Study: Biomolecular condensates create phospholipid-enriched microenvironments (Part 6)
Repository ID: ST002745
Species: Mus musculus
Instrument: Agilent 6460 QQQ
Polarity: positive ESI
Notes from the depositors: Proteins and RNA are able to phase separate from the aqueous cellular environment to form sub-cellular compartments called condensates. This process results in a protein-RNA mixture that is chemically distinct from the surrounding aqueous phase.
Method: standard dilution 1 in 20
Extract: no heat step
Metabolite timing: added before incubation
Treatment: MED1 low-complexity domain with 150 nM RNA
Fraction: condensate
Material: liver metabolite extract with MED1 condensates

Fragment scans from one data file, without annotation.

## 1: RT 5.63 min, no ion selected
|Peak m/z|Rel. Int.|
|:---|:---|
|184.100|100|

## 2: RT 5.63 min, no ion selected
|Peak m/z|Rel. Int.|
|:---|:---|
|184.100|100|

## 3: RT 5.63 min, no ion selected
|Peak m/z|Rel. Int.|
|:---|:---|
|551.500|100|

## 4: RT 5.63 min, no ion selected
|Peak m/z|Rel. Int.|
|:---|:---|
|549.500|100|

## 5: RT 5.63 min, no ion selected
|Peak m/z|Rel. Int.|
|:---|:---|
|184.100|100|

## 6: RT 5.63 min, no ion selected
|Peak m/z|Rel. Int.|
|:---|:---|
|346.300|100|

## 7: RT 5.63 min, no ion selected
|Peak m/z|Rel. Int.|
|:---|:---|
|649.500|100|

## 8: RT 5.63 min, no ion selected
|Peak m/z|Rel. Int.|
|:---|:---|
|184.100|100|

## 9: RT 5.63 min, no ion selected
|Peak m/z|Rel. Int.|
|:---|:---|
|627.500|100|

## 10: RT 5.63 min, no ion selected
|Peak m/z|Rel. Int.|
|:---|:---|
|625.500|100|

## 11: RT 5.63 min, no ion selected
|Peak m/z|Rel. Int.|
|:---|:---|
|623.500|100|

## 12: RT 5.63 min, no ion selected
|Peak m/z|Rel. Int.|
|:---|:---|
|570.600|100|
